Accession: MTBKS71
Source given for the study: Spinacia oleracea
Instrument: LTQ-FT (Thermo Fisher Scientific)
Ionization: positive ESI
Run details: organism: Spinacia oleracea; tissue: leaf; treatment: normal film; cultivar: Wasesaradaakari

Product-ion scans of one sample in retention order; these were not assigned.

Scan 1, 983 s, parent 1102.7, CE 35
strong (>30%): 666.2 665.2
medium (5-30%): 1084.6 648.3 1044.5 647.3 486.3 608.3 485.3 607.2 893.5 487.4 892.4 632.2

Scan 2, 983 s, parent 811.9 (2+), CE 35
strong (>30%): 736.7 737.4 680.2 681.0
medium (5-30%): 666.2 1165.5 788.5 722.8 1166.5 1164.6 723.6 667.2 1222.4 1066.4

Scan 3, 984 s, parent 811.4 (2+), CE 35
strong (>30%): 736.6 680.5 679.7
medium (5-30%): 737.4 1164.5 722.7 666.5 1165.5 665.8 788.5 1221.5 787.9 1222.5 1065.4

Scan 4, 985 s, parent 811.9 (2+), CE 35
strong (>30%): 736.8 680.5 737.5
medium (5-30%): 1165.4 666.2 679.9 788.5 722.8 793.6 1222.5 1166.4 728.0 1164.5 666.9

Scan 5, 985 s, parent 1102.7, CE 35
strong (>30%): 666.3 665.2
medium (5-30%): 1084.5 648.4 1044.5 647.3 486.3 485.4 608.3 1083.8 893.3 504.2 607.3 892.3

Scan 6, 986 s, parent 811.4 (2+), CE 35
strong (>30%): 736.6 680.0
medium (5-30%): 737.5 666.1 1164.5 1165.5 680.9 723.0 788.1 1221.5 1065.4 1222.4 1066.4 793.1

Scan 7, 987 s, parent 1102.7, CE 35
strong (>30%): 666.2 665.2 1044.2
medium (5-30%): 1084.5 648.3 647.3 486.2 485.2 893.3 608.4 487.1 892.3 607.2 339.1

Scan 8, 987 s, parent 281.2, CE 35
strong (>30%): 263.1 248.9 245.2 265.2 209.3 221.2 203.0
medium (5-30%): 264.6 272.0 118.8 250.0 234.9 195.5 237.1

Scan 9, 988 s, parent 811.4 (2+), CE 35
strong (>30%): 736.5 680.0
medium (5-30%): 737.4 1164.5 722.6 788.1 666.5 1165.5 665.8 680.9 1065.4 1221.5 1222.5 793.5

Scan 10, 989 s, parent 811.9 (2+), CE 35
strong (>30%): 737.4 736.7 680.9 680.2 666.4 723.1
medium (5-30%): 788.6 1165.5 1166.4 1222.5 1164.7 793.7 1066.4 794.5

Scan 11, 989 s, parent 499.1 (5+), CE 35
strong (>30%): 416.8 582.0 438.2
medium (5-30%): 557.6 488.5 538.5 548.2 737.6 486.3 601.0 729.1 542.2 444.1 554.1

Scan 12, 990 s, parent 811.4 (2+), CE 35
strong (>30%): 736.6 680.5 679.7
medium (5-30%): 666.0 1164.4 788.1 737.5 1165.5 722.6 1065.3 1221.5 1222.5 793.6 1066.5

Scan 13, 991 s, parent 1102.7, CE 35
strong (>30%): 666.3 665.3 1084.5 1044.3
medium (5-30%): 648.3 485.4 647.3 486.3 892.3 608.4 971.5 339.2 607.3 504.1

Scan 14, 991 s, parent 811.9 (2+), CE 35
strong (>30%): 736.9 680.4
medium (5-30%): 666.4 723.0 1165.5 788.2 1164.6 789.0 793.5 1222.5 1166.4 728.0 737.9 1066.4

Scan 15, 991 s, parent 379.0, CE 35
strong (>30%): 309.9 310.9

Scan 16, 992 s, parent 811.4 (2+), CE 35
strong (>30%): 736.6 680.1
medium (5-30%): 1164.4 722.6 737.4 666.5 1165.4 681.0 788.5 665.8 1221.5 1065.4 787.8 793.1

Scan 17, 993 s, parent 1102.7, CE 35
strong (>30%): 666.3 665.2 1044.3 1084.5
medium (5-30%): 648.2 647.1 486.3 485.2 893.3 608.3 339.2 892.3 607.3 1083.9

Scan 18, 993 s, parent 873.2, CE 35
strong (>30%): 389.1
medium (5-30%): 551.1

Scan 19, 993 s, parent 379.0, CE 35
strong (>30%): 311.0 310.0

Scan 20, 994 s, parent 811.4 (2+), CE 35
strong (>30%): 736.6 680.0
medium (5-30%): 737.5 1165.5 1164.5 680.9 666.4 788.1 722.7 665.7 1065.4 793.1 1222.4 1221.5

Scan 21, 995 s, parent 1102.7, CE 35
strong (>30%): 666.3 665.2 1084.6 648.3
medium (5-30%): 1044.5 647.2 486.4 485.5 339.3 504.1 607.2 608.3 487.4 1043.7

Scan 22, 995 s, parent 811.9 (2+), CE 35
strong (>30%): 736.8 680.2 737.5
medium (5-30%): 723.1 666.2 1165.5 681.0 788.5 1222.5 667.0 1164.6 1166.4 1066.4 794.1

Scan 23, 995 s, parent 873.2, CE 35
strong (>30%): 389.1
medium (5-30%): 551.2

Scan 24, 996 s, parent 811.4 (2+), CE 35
strong (>30%): 736.6 680.5 679.8
medium (5-30%): 666.1 737.5 1164.5 722.6 1165.5 1222.5 788.4 1221.5 1065.4 1166.5 727.6

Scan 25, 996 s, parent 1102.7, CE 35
strong (>30%): 666.2 665.2 1084.5
medium (5-30%): 1044.3 648.2 486.3 647.2 485.2 892.6 608.3 607.2 989.4 971.4 505.3

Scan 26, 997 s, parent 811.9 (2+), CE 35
strong (>30%): 737.0 680.4
medium (5-30%): 666.2 1165.5 737.9 788.9 722.8 723.5 1222.5 1166.5 788.3 667.0 681.4 793.6

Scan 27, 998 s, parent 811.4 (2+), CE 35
strong (>30%): 737.0 736.3 680.3 679.7
medium (5-30%): 666.1 722.6 1164.4 788.1 1165.5 681.0 1221.4 1065.4 1222.5 793.1

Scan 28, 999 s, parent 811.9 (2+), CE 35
strong (>30%): 737.0 680.6
medium (5-30%): 1165.5 723.1 666.2 679.9 788.3 793.7 1222.5 737.9 667.0 788.9 1066.4 1166.5

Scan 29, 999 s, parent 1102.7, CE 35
strong (>30%): 666.2 665.3 1044.5 1084.5 648.3
medium (5-30%): 486.2 485.3 647.3 893.2 607.4 892.3 339.2 372.2 633.4

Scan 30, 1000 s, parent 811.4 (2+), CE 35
strong (>30%): 736.6 680.1
medium (5-30%): 737.3 722.7 666.5 1165.5 788.2 681.0 1164.5 1222.5 665.7 793.0 1065.5 1221.5

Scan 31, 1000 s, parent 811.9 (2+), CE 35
strong (>30%): 736.7 680.2 737.5 681.0
medium (5-30%): 666.3 1165.5 723.1 788.6 1222.5 1166.5 1164.5 793.9 667.0 1066.4

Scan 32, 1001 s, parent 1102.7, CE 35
strong (>30%): 666.3 665.2 1044.3 1084.6 648.3
medium (5-30%): 486.3 647.2 485.3 608.3 607.3 487.3 1043.4 893.4 339.0

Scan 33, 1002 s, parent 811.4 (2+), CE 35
strong (>30%): 736.6 680.0
medium (5-30%): 1164.4 737.5 1165.4 666.5 723.0 665.8 788.6 681.0 1221.5 1065.5 1222.5 787.8

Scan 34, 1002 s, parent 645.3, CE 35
strong (>30%): 303.1 465.0 285.1 626.9
medium (5-30%): 267.2
weak (<5%): 482.9 239.3

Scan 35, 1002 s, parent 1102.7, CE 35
strong (>30%): 666.4 665.3 1084.5
medium (5-30%): 1044.2 647.2 486.2 648.3 485.2 339.1 607.4 892.6 608.4 893.3 536.2

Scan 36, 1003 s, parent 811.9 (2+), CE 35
strong (>30%): 736.7 737.5 680.2 680.9
medium (5-30%): 1165.5 723.0 666.2 788.5 1164.5 1222.5 666.9 728.1 1066.4 1166.5

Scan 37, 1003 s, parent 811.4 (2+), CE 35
strong (>30%): 736.6 680.0
medium (5-30%): 666.1 1164.4 737.4 680.9 1165.5 788.5 723.0 1221.5 1222.5 1065.5 793.0 722.3

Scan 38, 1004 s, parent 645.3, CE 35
strong (>30%): 303.2 465.1 285.2 626.9 267.2
medium (5-30%): 483.0
weak (<5%): 447.1 421.2

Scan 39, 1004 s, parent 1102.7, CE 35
strong (>30%): 666.4 665.2 1044.4
medium (5-30%): 1084.4 648.2 647.3 486.3 892.3 485.3 893.2 607.3 339.1 487.3 608.3

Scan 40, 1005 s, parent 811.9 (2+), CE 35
strong (>30%): 736.8 680.4 737.5
medium (5-30%): 1165.5 788.5 666.2 723.0 1222.5 1164.6 667.0 1166.5 793.5 1066.4 728.1

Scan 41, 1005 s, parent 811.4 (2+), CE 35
strong (>30%): 736.7 680.1 737.4 666.2
medium (5-30%): 1165.4 722.6 1164.4 681.0 788.2 1222.5 1066.4 727.9 793.8 1221.5

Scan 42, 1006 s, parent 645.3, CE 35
strong (>30%): 303.1 465.1 267.2 285.1 626.8
weak (<5%): 447.2 287.2 483.0 494.3 545.1 523.5 241.2

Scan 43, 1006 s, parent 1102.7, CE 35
strong (>30%): 666.3 665.3
medium (5-30%): 1084.5 1044.4 648.3 647.2 486.2 485.2 607.3 339.3 608.3 892.3 1083.9 971.3

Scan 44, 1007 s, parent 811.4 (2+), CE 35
strong (>30%): 737.0 680.4 736.3 679.8 666.1 1164.4
medium (5-30%): 1165.4 788.1 722.6 1221.5 1222.5 1065.4 793.5 1066.4

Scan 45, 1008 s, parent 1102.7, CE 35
strong (>30%): 666.3 665.2 1084.5 1044.5
medium (5-30%): 648.4 647.3 485.3 486.3 487.2 607.3 892.3 339.1 893.3 608.3

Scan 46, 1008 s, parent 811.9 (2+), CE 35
strong (>30%): 680.4 736.7 737.4
medium (5-30%): 1165.4 788.6 666.2 722.8 1222.6 723.5 667.0 1166.4 681.4 1164.4 1066.4

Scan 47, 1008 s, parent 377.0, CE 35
strong (>30%): 309.0 308.0

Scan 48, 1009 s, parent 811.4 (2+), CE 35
strong (>30%): 737.0 736.2 680.5 679.9 666.1 1164.5 722.6
medium (5-30%): 788.0 1165.5 1065.4 1221.5 1222.5 793.2 727.6

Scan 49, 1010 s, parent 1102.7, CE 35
strong (>30%): 666.3 665.2 1084.6 648.2
medium (5-30%): 1044.3 485.2 486.2 647.2 608.3 607.3 892.4 505.5 339.2 1043.6

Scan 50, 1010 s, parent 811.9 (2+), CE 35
strong (>30%): 736.8 680.6 737.5
medium (5-30%): 788.6 722.9 1165.5 666.2 680.0 793.7 1222.5 666.9 1164.4 1066.5 1166.5

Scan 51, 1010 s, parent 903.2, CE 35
strong (>30%): 389.1
medium (5-30%): 551.1

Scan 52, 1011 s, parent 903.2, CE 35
strong (>30%): 389.1
medium (5-30%): 551.1

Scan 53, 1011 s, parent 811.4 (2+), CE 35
strong (>30%): 736.5 680.1
medium (5-30%): 1164.5 737.5 788.1 666.5 665.8 1165.5 723.1 1221.5 681.0 722.4 1222.6 1065.4

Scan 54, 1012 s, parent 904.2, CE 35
strong (>30%): 389.1
medium (5-30%): 390.1 551.1
weak (<5%): 552.1

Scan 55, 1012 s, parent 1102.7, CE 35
strong (>30%): 666.2 665.2 1044.4 1084.5
medium (5-30%): 648.3 647.2 607.3 486.1 485.3 608.3 893.3 892.3 487.1 989.2

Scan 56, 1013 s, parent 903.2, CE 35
strong (>30%): 389.1
medium (5-30%): 551.0

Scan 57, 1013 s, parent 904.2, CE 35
strong (>30%): 389.1
medium (5-30%): 390.2 551.1
weak (<5%): 552.1

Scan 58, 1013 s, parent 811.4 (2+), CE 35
strong (>30%): 680.0 737.0 736.3 666.0
medium (5-30%): 722.6 1164.4 788.1 1165.5 1221.5 681.0 1222.5 793.2 1065.4 1066.4

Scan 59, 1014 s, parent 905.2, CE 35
strong (>30%): 389.1 390.1
medium (5-30%): 391.2 552.1 551.0 553.1

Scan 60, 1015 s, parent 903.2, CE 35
strong (>30%): 389.1
medium (5-30%): 551.0
